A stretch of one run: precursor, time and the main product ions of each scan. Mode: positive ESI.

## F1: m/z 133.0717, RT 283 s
strong (>30%): 92.0485 131.0617
medium (5-30%): 118.0505 93.0492 91.9672 118.0719 58.9450 98.9967 120.0531 106.0698 117.0736 91.0431 104.0478 65.0376

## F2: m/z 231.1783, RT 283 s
strong (>30%): 132.0680 145.0760
medium (5-30%): 131.0579 173.1082 146.0829 171.0928 133.0713 213.1335 119.0603 158.0814 159.0894
weak (<5%): 132.9589 187.1171 157.0842

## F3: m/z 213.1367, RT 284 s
strong (>30%): 132.9573 114.9483 142.9536
medium (5-30%): 140.9623 213.1402 158.9363 130.9632 211.0943 149.9621 195.0916 150.9664 184.0950 191.9711 133.9614

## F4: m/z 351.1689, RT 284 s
strong (>30%): 145.0755 189.1018
medium (5-30%): 159.0926 131.0540 261.1068 281.0126 128.0502 133.0763 244.9584 293.0803 304.1033 308.1218 175.1219 286.8888

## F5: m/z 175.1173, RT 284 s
strong (>30%): 132.0681
medium (5-30%): 131.0601 145.0771 133.0712 146.0835 119.0592

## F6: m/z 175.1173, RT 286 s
strong (>30%): 132.0683
medium (5-30%): 131.0602 145.0758 146.0818 133.0719 119.0594

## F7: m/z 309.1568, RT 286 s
strong (>30%): 253.1072 195.0621 179.1077 251.1308 157.0771 254.1111
medium (5-30%): 251.0075 106.0720 236.1156 158.9027 174.8958 263.0934 235.0886 171.0903

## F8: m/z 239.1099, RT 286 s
strong (>30%): 121.0752 98.9740
medium (5-30%): 156.8891 103.0552 119.0562 133.0663 237.0989 120.0706 190.1262 211.0925 94.0629 177.0140 137.0957 92.0493

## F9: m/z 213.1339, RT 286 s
strong (>30%): 132.9566 142.9527 114.9470 131.9521
medium (5-30%): 150.9696 158.9417 149.9601 157.0768 171.0905 191.9693 211.1026 111.9804 148.0400 185.0728

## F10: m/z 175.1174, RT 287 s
strong (>30%): 132.0685
medium (5-30%): 131.0605 133.0720 145.0752 146.0833 119.0610

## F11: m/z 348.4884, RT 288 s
strong (>30%): 259.0978 260.1021
medium (5-30%): 258.0874 231.1158 227.7602 69.9516 175.1221 170.0799 195.0735 133.0787 331.1043 269.1467 246.0543 210.0833

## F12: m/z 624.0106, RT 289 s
strong (>30%): 622.0292
medium (5-30%): 540.0056 477.9897

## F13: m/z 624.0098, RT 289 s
strong (>30%): 622.0287
medium (5-30%): 540.0037 477.9903
weak (<5%): 558.0119 475.9902 393.9693

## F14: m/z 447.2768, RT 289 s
strong (>30%): 403.2472 247.0780 243.1526 363.1335 175.1246 311.0014 316.9386 361.1171 405.0814 185.0186 242.8765 320.9410 246.8627 305.8676

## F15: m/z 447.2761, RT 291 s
strong (>30%): 363.1397 247.0867 181.0315 403.2635 214.9037 190.0455 336.6504 262.0137 243.1429 288.0802 93.9343 251.1238 406.1210 160.8083

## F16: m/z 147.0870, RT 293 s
strong (>30%): 132.0685 131.0608
medium (5-30%): 133.0703 119.0603

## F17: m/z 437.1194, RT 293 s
strong (>30%): 257.0814 375.1371 285.0787 247.0977 263.0902 376.1418 258.0811
medium (5-30%): 286.0804 289.1446 131.0652 231.1156 215.1196 352.1382 129.0423

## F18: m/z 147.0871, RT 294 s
strong (>30%): 132.0685 131.0610
medium (5-30%): 119.0605 133.0712

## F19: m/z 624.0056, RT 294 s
strong (>30%): 622.0283
medium (5-30%): 540.0052
weak (<5%): 558.0154 455.9907 393.9679

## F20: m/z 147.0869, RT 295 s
strong (>30%): 132.0684 131.0604
medium (5-30%): 119.0602 133.0706
weak (<5%): 104.0474

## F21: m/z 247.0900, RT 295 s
strong (>30%): 245.1993 146.0805 197.1034
medium (5-30%): 156.0726 147.0896 119.0623 159.0932 171.0945 146.1129 166.9192 169.0595 132.0702 155.0505 160.0889

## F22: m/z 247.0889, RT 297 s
strong (>30%): 245.2013 146.0869
medium (5-30%): 185.9265 159.0912 160.0966 149.8968 132.0324 145.0357 148.9002 156.0802 151.9857 115.0576 122.0288 172.0801

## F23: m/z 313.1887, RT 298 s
strong (>30%): 211.0932 271.1568 158.9453 121.1047 171.9705 186.0317 232.0508 259.0417 134.0785 261.2452 185.0323 151.0506 300.0838 110.0618

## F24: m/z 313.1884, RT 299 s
strong (>30%): 271.1519 272.1591
medium (5-30%): 133.0786 119.0507 218.0755 109.1062 161.0304 132.0666 195.0956 214.9709 297.1662 249.1363 189.9881 119.0703

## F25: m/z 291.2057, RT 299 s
strong (>30%): 247.0988 246.0999
medium (5-30%): 245.0975 248.1029 244.0821 133.0757 159.1183 129.0430 227.9380 220.0892 233.0742 130.0394 165.0551 244.1364

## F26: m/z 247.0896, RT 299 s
strong (>30%): 245.2034
medium (5-30%): 227.1273 119.0616 197.1006 133.0717 157.0480 186.1253 131.0542 130.0586 132.0612 160.0402 161.9984 162.0743 227.1540

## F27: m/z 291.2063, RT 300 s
strong (>30%): 247.1005 246.1008
medium (5-30%): 185.9285 261.0875 248.0989 271.0861 147.0901 245.0900 273.0742 134.8948 179.1075 167.0255 203.9374 204.9383

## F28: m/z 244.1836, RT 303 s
strong (>30%): 163.1471 180.1750 181.1565 131.0795 109.1012
medium (5-30%): 159.0896 226.1851 166.0578 173.1281 95.0835 242.1113 158.1037 205.0462 128.0599

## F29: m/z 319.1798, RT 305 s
strong (>30%): 131.0597
medium (5-30%): 317.2751 246.2039 132.0735 317.2184 301.0663 156.0254 226.9565 196.0829 146.0838 216.9142 299.2438 147.1002 175.1135

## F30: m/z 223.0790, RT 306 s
strong (>30%): 195.0915 129.0461 205.0807 196.0706 189.0300 221.1471 120.0444 159.0631 212.9899 168.0773 181.0691 206.0930 54.0518 160.1182

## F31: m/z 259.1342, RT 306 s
strong (>30%): 173.1067 98.9741 213.1376 158.0880 174.1192
medium (5-30%): 171.0911 229.1771 257.1750 156.8902 132.0615 149.9673 157.9751 159.0909 157.0725

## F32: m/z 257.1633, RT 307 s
strong (>30%): 132.9594 173.1064 114.9457 98.9760
medium (5-30%): 191.9706 173.9625 131.9517 157.0805 150.9697 116.9820 149.9607 241.1287 115.9681 142.9611

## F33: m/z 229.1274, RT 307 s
strong (>30%): 171.0925 186.1156 172.1016
medium (5-30%): 169.0753 181.0748 211.1241 187.1219 185.1120 196.1034 158.0845 129.0491 173.1004 199.0874 170.0872

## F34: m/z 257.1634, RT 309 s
strong (>30%): 132.9582 173.1086 114.9494 173.9600
medium (5-30%): 172.1052 142.9561 98.9725 191.9695 213.1422 158.9371 159.0893 138.0193 195.0874 211.1380

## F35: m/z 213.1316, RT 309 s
strong (>30%): 132.9589 142.9546
medium (5-30%): 149.9608 150.9675 211.0963 131.9479 114.9478 167.0686 116.9265 184.0877 130.9611 98.0001 121.1014 145.0932

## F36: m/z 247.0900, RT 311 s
strong (>30%): 129.0446 119.0597 220.0886
medium (5-30%): 130.0407 245.2002 102.0341 147.0552 120.0434 203.0581 132.0671 131.0442 205.9502 215.9925 134.8879

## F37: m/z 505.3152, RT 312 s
strong (>30%): 354.0403 225.1121 397.0010 380.8719 418.2057 487.1193 499.9260 330.1184 336.0197 401.2124 338.9569 417.0948 124.1247 261.1744

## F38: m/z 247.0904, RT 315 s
strong (>30%): 119.0592 129.0462 147.0881 245.1924 167.9082 147.0493 239.0641 193.0842 99.0145 177.0747 181.0637 144.0171 183.0896 163.0708

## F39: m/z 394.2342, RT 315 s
strong (>30%): 323.2102
medium (5-30%): 324.2158 325.2167 349.1233 289.6993 262.9622 282.9494 288.9890 120.9787 249.1236 268.9083 206.9359 259.1952 218.7955

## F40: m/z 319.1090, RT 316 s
strong (>30%): 273.1132 301.1087
medium (5-30%): 274.1197 173.1058 271.1788 274.1423 317.0671 317.1663 175.1272 272.1047 171.0920 174.0498 143.0665 250.0912

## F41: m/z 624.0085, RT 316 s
strong (>30%): 622.0292
medium (5-30%): 540.0037 558.0173 477.9873
weak (<5%): 455.9853 393.9734

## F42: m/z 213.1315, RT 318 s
strong (>30%): 132.9587 142.9528
medium (5-30%): 211.1267 150.9710 173.9633 114.9464 196.0948 183.0918 191.9770 211.0957 131.9519 149.9620 90.9479 158.9430

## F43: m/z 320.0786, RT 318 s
strong (>30%): 273.1160 238.1119 267.1541 274.1175 293.1624 159.0833 282.1344
medium (5-30%): 180.0992 152.0421 137.1307 252.9015 224.0962 260.9561 146.0814

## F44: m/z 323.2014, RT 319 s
strong (>30%): 267.1477 238.1106 307.1786 268.1569 293.1584
medium (5-30%): 266.1366 294.1733 224.1104 251.1279 293.1996 217.0490 145.0764 243.0936 213.0770

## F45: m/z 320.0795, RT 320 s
strong (>30%): 273.1230 131.0571 267.1497 247.0940 307.1812 301.1023 238.1134 251.1127 278.9170 64.0088 109.0626 211.0239 49.0399 149.9381

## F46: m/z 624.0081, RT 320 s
strong (>30%): 622.0288
medium (5-30%): 540.0056
weak (<5%): 558.0157 477.9930

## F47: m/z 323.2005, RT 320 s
strong (>30%): 267.1508 307.1792 131.0590 238.1102 268.1470
medium (5-30%): 203.1108 249.1424 218.9102 123.0810 91.0066 247.0031 216.9169 244.0337 129.0851

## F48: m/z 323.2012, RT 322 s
strong (>30%): 233.1637 267.1569 238.1333 160.9723 195.0983 281.0959 107.0799 262.0813 264.9608 208.9288 308.1811 282.9761 123.0810 169.0233

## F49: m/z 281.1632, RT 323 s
strong (>30%): 171.0626
medium (5-30%): 172.0653 98.9705 147.0712 147.0910 173.0866 240.0952 148.0955 110.1180 158.8950 168.0010 159.0931 246.0883 159.9999

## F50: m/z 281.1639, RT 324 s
strong (>30%): 171.0644
medium (5-30%): 173.0787 156.8937 198.8998 220.0829 165.0295 172.0687 120.0705 170.9081 152.0812 143.9957 222.1172 198.0425
weak (<5%): 134.0577

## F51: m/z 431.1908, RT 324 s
strong (>30%): 283.1450 313.1536 241.1287 255.1153 284.1448 165.0891
medium (5-30%): 271.1440 225.1037 123.0806 147.0953 285.1480 226.1092 314.1668 242.1766

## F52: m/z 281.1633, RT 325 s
strong (>30%): 171.0635
medium (5-30%): 237.0985 174.8970 95.0478 202.1013 98.9707 179.0756 107.0820 239.0732 104.0275 139.0983 216.9169 198.9013 123.0413

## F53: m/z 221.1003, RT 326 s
strong (>30%): 219.0910
medium (5-30%): 98.9714 213.0797 206.0847 221.1004 207.0333 209.0061 176.9865 218.1958 175.0956 145.0777 102.0291 140.9573 136.0729

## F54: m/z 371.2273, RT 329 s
strong (>30%): 329.2107 288.9824 289.3375 311.0015 197.0197 334.9854 289.9771 212.0044 311.9911 227.1371 286.0623 318.9840 187.7935 209.0641

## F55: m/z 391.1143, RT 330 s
strong (>30%): 363.1364 364.1494 257.0812 258.0931 349.1165
medium (5-30%): 275.1004 350.1246 300.9731 374.1132 130.9446 182.0230 344.1314 98.9748 334.1960

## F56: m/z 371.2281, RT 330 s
strong (>30%): 159.0882 329.2020 280.1201 355.9811 250.7964 139.1078 250.9239 325.8977 243.9337 272.9425 290.9430 329.8767 253.7179 288.9770

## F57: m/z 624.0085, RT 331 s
strong (>30%): 622.0299
medium (5-30%): 540.0045 558.0146
weak (<5%): 477.9877

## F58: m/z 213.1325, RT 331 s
strong (>30%): 132.9576 142.9547
medium (5-30%): 114.9485 131.9488 173.9613 150.9679 211.1005 132.9892 162.0541 147.0616 109.0646 195.0850 72.0814 151.0090

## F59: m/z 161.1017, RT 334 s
strong (>30%): 132.0674 131.0598 145.0755
medium (5-30%): 133.0721 146.0842 98.9738 119.0610 70.8844 65.0039 118.0460 75.9030 101.1272 145.0140 45.9305

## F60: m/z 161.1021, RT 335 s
strong (>30%): 132.0672 131.0596 145.0757
medium (5-30%): 146.0825 119.0589 133.0732 110.0368 157.0880 92.0645 143.0626 135.0705 144.0925 98.9748 131.8451

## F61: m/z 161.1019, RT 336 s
strong (>30%): 132.0676
medium (5-30%): 131.0599 146.0839 145.0765 119.0583 133.0729 98.9782 104.0493 125.0326 107.0492
weak (<5%): 116.9833 147.0786 134.0768 131.9730

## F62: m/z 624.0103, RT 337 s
strong (>30%): 622.0280
medium (5-30%): 540.0068 477.9904

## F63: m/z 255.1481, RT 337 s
strong (>30%): 132.9588 114.9436
medium (5-30%): 150.9682 191.9714 196.0999 131.9515 174.9615 142.9530 130.9667 173.9630 186.1374 183.0805 167.0898 105.0646

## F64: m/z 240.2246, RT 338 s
strong (>30%): 98.9736
medium (5-30%): 147.0953 187.0882 159.0123 176.0310 177.0112 91.0541 156.8973 225.0192 158.0089 217.0547 221.0929 116.9832 212.1316

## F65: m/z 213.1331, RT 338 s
strong (>30%): 132.9588 142.9531 150.9685
medium (5-30%): 114.9447 173.9675 131.9484 155.9759 130.9605 211.0967 96.9320 156.9558 149.9579 186.9876 131.0674

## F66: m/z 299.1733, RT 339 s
strong (>30%): 102.0527 98.9746 100.9973 195.0650 133.9794 156.8948 181.0567 154.0421 210.0399 276.0941 232.9664 200.9609 148.1149 208.9491

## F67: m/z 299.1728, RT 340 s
strong (>30%): 271.1007 283.1068 245.1193 121.9673 272.1032 277.0234 281.0768 108.0845 165.9582 236.8831 248.9041 98.9770 133.0695 159.0782

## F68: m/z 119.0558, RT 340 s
strong (>30%): 93.0556 92.0470 64.8966 101.0273 117.0457

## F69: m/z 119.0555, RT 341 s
strong (>30%): 92.0469
medium (5-30%): 104.9770 111.0613

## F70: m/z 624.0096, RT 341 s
strong (>30%): 622.0299
medium (5-30%): 540.0044 558.0155 393.9684 477.9901
weak (<5%): 413.9824

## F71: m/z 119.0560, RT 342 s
strong (>30%): 93.0632 72.8977 92.0494 106.0596

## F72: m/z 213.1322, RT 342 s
strong (>30%): 142.9521 132.9584 150.9671 114.9458
medium (5-30%): 131.9470 149.9592 191.9673 211.0972 196.1005 173.9559 107.1025 113.9743 137.1002 126.0462

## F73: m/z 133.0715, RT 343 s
strong (>30%): 133.0754
medium (5-30%): 92.0478 131.0602 118.0500
weak (<5%): 93.0531 106.0627 104.0511 55.9113 73.1049 91.0369 58.9954 87.0234 116.9401 122.0857

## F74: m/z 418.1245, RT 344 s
strong (>30%): 373.1212 401.1160 374.1301
medium (5-30%): 402.1168 403.1327 375.1267 133.0747 147.0903 362.9518 372.3122 204.1020 131.0673 179.1154 114.1420

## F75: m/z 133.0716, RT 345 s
strong (>30%): 92.0488 118.0510 131.0607 93.0514
medium (5-30%): 119.0514 84.9396 60.0834 124.9478 67.9926 120.0420 83.0750 118.0696 76.9739 105.0502

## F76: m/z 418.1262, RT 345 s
strong (>30%): 373.1181 401.1150 374.1214
medium (5-30%): 375.1357 402.1221 404.1288 186.9901 328.1412 365.0650 385.1757 401.0636 225.8878 401.2556 145.0881

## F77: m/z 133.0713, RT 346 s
strong (>30%): 92.0483 118.0522 131.0589
medium (5-30%): 91.0401 116.0457 98.9018 72.0630 62.9377 91.9310 120.1272 107.0676 104.0521 119.0593

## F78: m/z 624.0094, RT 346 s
strong (>30%): 622.0297
medium (5-30%): 540.0053 477.9883
weak (<5%): 558.0153 475.9977

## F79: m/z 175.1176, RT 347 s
strong (>30%): 132.0686 131.0601
medium (5-30%): 145.0768 133.0733 146.0810

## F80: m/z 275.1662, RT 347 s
strong (>30%): 131.0607
medium (5-30%): 149.0714 132.0616 132.9622
weak (<5%): 157.0979 142.9572

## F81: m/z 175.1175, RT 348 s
strong (>30%): 132.0683
medium (5-30%): 131.0601 145.0762 133.0720
weak (<5%): 119.0598

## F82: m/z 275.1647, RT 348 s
strong (>30%): 131.0600
medium (5-30%): 149.0764 173.9658 231.0972 133.0739 173.0254 156.9880 225.0518 232.0504 260.1082 70.9731 88.1102 124.9967 170.0381

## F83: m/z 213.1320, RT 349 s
strong (>30%): 132.9584 142.9532 114.9480 173.9621 150.9698
medium (5-30%): 183.0915 171.1068 149.9617 184.0928 131.9488 116.9232 167.0639 104.0782 182.0683

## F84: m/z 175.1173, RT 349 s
strong (>30%): 132.0685
medium (5-30%): 131.0611 145.0763 133.0711 146.0844 119.0595

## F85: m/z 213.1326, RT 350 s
strong (>30%): 132.9582 150.9687 142.9528 114.9482
medium (5-30%): 211.0959 211.1382 115.9551 149.9593 172.0995 111.9831 131.9496 133.9619 183.0895 142.9990

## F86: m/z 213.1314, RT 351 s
strong (>30%): 132.9582 142.9551 114.9462
medium (5-30%): 131.9512 211.1036 150.9663 156.8909 140.0506 158.9391 171.1039 140.9588 130.9598 165.0728 90.8948

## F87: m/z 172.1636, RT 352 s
strong (>30%): 132.0679 131.0607
medium (5-30%): 145.0763 119.0607 146.0847

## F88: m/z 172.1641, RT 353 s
strong (>30%): 132.0680 131.0608
medium (5-30%): 145.0757 119.0584 133.0739 172.1679 146.0853
weak (<5%): 104.0509

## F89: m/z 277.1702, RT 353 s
strong (>30%): 235.1701 179.1057
medium (5-30%): 159.0856 236.1722 159.1180 191.9679 132.9707 183.1272 180.1075 217.1572 235.0958 191.0420 201.1274 238.8888

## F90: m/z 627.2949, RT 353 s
strong (>30%): 333.1409 351.1443 369.1601 307.1576 370.1611
medium (5-30%): 313.0985 277.0747 352.1524 289.1438 295.0848 221.0158 316.1424 334.1438 277.1744

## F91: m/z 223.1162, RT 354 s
strong (>30%): 208.1015 161.0962 105.0689 207.0930 209.0994 221.1133 162.1034 143.0569 181.0852 187.1397 135.0217 131.0559 168.1813 175.1823

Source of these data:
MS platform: impact
Preparation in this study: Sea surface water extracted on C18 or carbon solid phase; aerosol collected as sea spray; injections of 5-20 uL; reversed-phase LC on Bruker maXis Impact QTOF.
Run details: method: injection 10 uL; material: sea spray aerosol; extract: aerosol headspace collection
Project: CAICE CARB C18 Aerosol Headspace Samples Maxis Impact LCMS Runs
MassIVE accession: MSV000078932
